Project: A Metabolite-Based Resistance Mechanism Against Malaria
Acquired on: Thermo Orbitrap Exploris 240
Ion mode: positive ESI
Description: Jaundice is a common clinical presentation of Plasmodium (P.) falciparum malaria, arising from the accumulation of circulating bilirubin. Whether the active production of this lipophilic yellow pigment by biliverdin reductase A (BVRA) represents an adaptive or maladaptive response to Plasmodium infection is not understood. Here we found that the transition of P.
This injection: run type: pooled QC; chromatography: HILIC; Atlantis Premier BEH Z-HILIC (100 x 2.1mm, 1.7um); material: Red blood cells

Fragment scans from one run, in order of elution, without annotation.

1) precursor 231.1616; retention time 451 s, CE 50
70.065,"43"
139.178,"31"
144.090,"28"
161.204,"27"
231.160,"100"

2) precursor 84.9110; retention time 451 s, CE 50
75.803,"2"
84.911,"100"

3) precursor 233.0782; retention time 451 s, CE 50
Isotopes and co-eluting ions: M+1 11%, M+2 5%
68.998,"81"
69.032,"84"
69.990,"77"
72.097,"82"
84.043,"90"
95.959,"82"
95.991,"86"
98.900,"88"
124.125,"100"
127.095,"84"
132.091,"86"
140.833,"77"
147.142,"85"
150.954,"97"
166.893,"92"
177.870,"85"
180.890,"86"
219.807,"84"

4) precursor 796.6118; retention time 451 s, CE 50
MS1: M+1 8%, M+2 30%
97.989,"15"
122.924,"100"
124.923,"30"
142.036,"14"
206.886,"58"
208.884,"22"
262.883,"17"
290.847,"23"
412.667,"18"
414.497,"17"

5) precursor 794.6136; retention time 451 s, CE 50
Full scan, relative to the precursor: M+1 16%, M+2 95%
122.924,"100"
206.885,"55"
290.848,"30"
332.738,"7"

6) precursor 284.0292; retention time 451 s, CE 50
67.144,"84"
68.220,"82"
93.174,"78"
112.308,"78"
179.340,"92"
207.038,"100"

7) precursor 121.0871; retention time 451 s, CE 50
48.627,"12"
57.319,"11"
74.078,"100"
96.943,"11"
121.087,"21"

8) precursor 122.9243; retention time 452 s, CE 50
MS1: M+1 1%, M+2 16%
41.067,"13"
47.005,"15"
76.094,"60"
80.049,"31"
107.087,"14"
122.924,"100"

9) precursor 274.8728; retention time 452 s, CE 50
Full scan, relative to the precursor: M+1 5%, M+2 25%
59.444,"42"
94.602,"48"
122.925,"100"
126.378,"41"
147.403,"40"
227.482,"43"
227.629,"46"

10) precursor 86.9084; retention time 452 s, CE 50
40.438,"8"
50.727,"7"
64.096,"7"
66.660,"7"
86.909,"100"

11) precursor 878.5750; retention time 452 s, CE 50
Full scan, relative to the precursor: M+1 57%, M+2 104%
122.924,"100"
206.886,"46"
290.847,"35"
435.864,"7"
645.358,"7"
797.301,"6"

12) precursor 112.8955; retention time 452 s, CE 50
48.061,"15"
54.950,"16"
70.065,"100"
96.081,"86"
112.896,"24"

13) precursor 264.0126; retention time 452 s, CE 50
73.005,"84"
89.059,"76"
118.146,"100"
217.135,"86"

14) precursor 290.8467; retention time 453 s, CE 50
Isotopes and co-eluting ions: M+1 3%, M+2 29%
122.924,"100"

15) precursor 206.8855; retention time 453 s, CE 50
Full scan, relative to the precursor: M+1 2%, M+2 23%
49.392,"3"
72.611,"3"
90.038,"3"
122.924,"100"

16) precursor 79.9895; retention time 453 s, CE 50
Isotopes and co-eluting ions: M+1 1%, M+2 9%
40.675,"93"
45.390,"99"
50.828,"100"
57.673,"87"
57.692,"90"
61.616,"98"
77.212,"95"

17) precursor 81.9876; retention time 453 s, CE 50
40.961,"100"
53.735,"10"

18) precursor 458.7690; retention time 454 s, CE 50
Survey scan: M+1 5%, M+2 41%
60.395,"3"
66.329,"3"
122.924,"100"
206.885,"18"

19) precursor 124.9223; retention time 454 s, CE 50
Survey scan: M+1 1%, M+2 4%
40.961,"100"
63.071,"2"
124.922,"4"

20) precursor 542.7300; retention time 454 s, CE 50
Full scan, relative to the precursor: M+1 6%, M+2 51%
92.926,"2"
122.924,"100"
206.886,"45"

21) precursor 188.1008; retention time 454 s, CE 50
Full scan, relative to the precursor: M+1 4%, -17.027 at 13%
97.074,"62"
101.070,"26"
108.978,"23"
125.069,"48"
129.064,"82"
142.095,"100"
171.910,"21"

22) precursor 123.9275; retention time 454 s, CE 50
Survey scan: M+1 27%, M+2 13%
50.087,"100"
60.593,"98"
75.159,"94"
118.111,"96"

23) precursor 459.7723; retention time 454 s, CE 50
71.068,"32"
95.080,"36"
122.925,"100"
334.797,"31"
439.099,"34"

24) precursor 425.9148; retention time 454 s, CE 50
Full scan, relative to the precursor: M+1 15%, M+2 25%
52.174,"49"
122.959,"47"
257.994,"100"
277.017,"52"

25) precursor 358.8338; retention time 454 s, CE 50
53.042,"86"
55.115,"88"
61.564,"95"
69.167,"100"
76.674,"90"
116.342,"96"
273.822,"84"

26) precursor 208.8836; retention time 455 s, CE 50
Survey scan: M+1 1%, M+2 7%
49.400,"11"
51.760,"11"
63.876,"12"
70.139,"11"
122.924,"45"
124.922,"100"
144.634,"11"
177.471,"12"

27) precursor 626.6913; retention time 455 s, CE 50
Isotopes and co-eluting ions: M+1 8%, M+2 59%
105.479,"4"
122.924,"100"
206.885,"40"
290.848,"8"

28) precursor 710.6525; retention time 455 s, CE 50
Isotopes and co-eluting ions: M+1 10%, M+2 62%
122.924,"100"
206.886,"50"
284.688,"5"
290.847,"18"
469.378,"4"

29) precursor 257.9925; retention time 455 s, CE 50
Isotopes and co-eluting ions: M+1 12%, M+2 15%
55.143,"71"
60.595,"75"
146.155,"75"
149.213,"88"
204.730,"76"
257.990,"100"

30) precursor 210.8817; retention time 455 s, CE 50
48.288,"67"
124.923,"100"
125.106,"81"

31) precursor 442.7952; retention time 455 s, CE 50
64.144,"80"
68.714,"73"
78.618,"80"
84.122,"80"
88.401,"76"
122.925,"100"
140.718,"76"
273.264,"84"
273.543,"92"

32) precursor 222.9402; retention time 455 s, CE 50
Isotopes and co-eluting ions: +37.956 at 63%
61.821,"93"
181.709,"100"

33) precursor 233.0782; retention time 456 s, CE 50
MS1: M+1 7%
63.936,"81"
74.721,"100"
76.988,"88"

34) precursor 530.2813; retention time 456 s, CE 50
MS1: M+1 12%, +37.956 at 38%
91.979,"55"
110.071,"100"
129.916,"64"
167.970,"56"
340.200,"59"

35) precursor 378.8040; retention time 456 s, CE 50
56.220,"91"
73.200,"100"
82.148,"84"
200.923,"98"
298.405,"88"
309.168,"93"

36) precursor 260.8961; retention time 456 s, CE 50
67.170,"92"
81.542,"96"
87.821,"99"
140.909,"100"
178.497,"89"
187.870,"84"
196.512,"92"

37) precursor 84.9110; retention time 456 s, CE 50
40.222,"15"
41.506,"17"
54.694,"13"
55.043,"13"
66.236,"14"
67.465,"15"
84.911,"100"

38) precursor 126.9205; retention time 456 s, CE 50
40.961,"100"
43.656,"17"
46.604,"17"
53.867,"20"
58.220,"19"
84.712,"17"

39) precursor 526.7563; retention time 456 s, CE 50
91.987,"57"
122.924,"100"
217.078,"52"
230.943,"49"
304.347,"51"
307.310,"50"
315.329,"45"

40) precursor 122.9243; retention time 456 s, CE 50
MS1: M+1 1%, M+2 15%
76.094,"37"
83.875,"22"
122.925,"100"

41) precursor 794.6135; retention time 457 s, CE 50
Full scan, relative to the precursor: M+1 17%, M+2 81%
122.924,"100"
206.886,"62"
290.847,"36"
301.310,"3"
412.914,"3"
545.717,"3"
667.048,"3"

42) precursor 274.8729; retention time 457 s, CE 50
59.135,"37"
72.462,"38"
73.754,"39"
122.925,"100"
190.143,"37"

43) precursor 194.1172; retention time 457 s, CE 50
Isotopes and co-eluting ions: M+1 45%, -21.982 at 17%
48.594,"32"
89.752,"31"
135.044,"100"
165.626,"30"
194.118,"100"

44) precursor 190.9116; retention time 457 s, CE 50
48.758,"100"
54.117,"97"
57.190,"100"
57.905,"90"
71.520,"95"
89.394,"99"
96.599,"96"
96.799,"88"
138.210,"93"
144.281,"92"

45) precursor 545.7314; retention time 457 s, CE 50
64.996,"29"
122.925,"100"
124.923,"36"
206.888,"32"
216.237,"33"
259.142,"28"
417.423,"34"
515.844,"27"

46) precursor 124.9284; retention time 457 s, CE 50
40.961,"100"

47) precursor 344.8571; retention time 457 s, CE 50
61.493,"100"
95.918,"90"
108.957,"92"
121.490,"88"
191.976,"92"

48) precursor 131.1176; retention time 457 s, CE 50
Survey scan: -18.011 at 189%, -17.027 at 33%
46.234,"9"
131.118,"100"

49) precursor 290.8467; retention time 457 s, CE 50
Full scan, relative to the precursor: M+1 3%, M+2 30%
122.924,"100"

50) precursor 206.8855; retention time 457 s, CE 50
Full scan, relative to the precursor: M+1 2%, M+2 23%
122.924,"100"

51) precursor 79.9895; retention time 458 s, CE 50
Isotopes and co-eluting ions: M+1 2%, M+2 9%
40.101,"92"
42.592,"90"
45.291,"100"
54.870,"94"

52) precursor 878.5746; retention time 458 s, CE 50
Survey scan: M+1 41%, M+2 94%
94.054,"4"
122.924,"100"
123.983,"3"
206.885,"58"
290.847,"36"
566.001,"5"
569.409,"4"
626.594,"4"

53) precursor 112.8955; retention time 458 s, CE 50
70.065,"82"
96.081,"100"
112.896,"52"

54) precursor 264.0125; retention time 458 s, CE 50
50.074,"76"
50.170,"78"
59.890,"85"
61.306,"93"
85.028,"100"
126.417,"89"
228.428,"95"

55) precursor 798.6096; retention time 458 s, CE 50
122.925,"100"
124.923,"48"
206.886,"20"
208.884,"39"
264.877,"16"
290.847,"22"
529.932,"19"

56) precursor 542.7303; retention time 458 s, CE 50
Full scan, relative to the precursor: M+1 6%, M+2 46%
122.924,"100"
206.886,"48"
290.849,"3"

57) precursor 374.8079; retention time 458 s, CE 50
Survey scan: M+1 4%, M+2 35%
109.315,"3"
119.719,"3"
122.924,"100"
206.887,"9"
271.858,"3"

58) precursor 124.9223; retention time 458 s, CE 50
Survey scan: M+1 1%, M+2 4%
40.961,"100"

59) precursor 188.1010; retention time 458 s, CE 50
97.074,"27"
101.069,"25"
125.070,"40"
129.064,"54"
142.096,"100"
148.128,"24"

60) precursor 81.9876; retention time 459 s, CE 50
40.961,"100"
47.476,"7"
48.231,"8"
73.016,"8"

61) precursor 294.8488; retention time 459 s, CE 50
122.924,"29"
124.922,"100"
126.921,"25"
237.189,"10"
291.284,"10"

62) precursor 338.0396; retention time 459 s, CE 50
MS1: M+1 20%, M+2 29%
52.932,"100"
125.233,"96"
126.358,"93"

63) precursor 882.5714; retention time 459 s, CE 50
122.924,"100"
124.923,"47"
206.886,"37"
208.883,"17"
290.845,"24"
292.846,"26"
764.690,"13"

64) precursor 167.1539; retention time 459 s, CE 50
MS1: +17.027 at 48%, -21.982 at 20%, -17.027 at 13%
56.774,"22"
167.154,"100"

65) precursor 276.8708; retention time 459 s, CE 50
74.736,"79"
94.808,"79"
95.359,"81"
95.556,"85"
194.349,"91"
228.917,"100"

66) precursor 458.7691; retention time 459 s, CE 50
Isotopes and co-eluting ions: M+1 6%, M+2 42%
122.924,"100"
206.886,"21"

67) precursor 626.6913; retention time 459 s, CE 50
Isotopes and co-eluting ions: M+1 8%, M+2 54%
84.575,"2"
122.924,"100"
206.886,"49"
290.847,"9"

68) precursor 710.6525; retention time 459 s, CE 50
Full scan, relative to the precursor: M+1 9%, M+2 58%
102.971,"2"
122.924,"100"
206.886,"50"
256.761,"3"
290.846,"14"
297.685,"2"
310.834,"2"
412.803,"2"

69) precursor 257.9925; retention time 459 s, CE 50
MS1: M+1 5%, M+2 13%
73.603,"84"
124.177,"92"
125.928,"83"
155.968,"90"
197.531,"100"
214.486,"81"
257.992,"83"

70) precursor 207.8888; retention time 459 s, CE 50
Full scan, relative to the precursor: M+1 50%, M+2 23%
60.014,"69"
65.424,"59"
86.454,"67"
122.925,"100"
127.958,"73"
129.652,"64"

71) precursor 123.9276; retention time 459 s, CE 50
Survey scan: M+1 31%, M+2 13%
40.925,"86"
42.019,"93"
44.052,"76"
47.006,"100"
52.012,"98"
53.048,"88"
54.078,"85"
59.090,"73"
64.943,"66"
87.930,"93"
98.135,"84"
104.056,"81"
117.999,"86"

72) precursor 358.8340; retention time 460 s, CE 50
62.090,"96"
95.245,"100"
111.204,"88"
166.441,"92"

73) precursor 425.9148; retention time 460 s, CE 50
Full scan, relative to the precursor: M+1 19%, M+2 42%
58.992,"100"
94.980,"93"
190.997,"94"
222.277,"96"

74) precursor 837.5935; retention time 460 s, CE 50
114.105,"35"
117.989,"32"
120.004,"31"
122.925,"100"
124.901,"30"
206.886,"59"
253.249,"31"
290.846,"44"
656.496,"34"
720.728,"35"
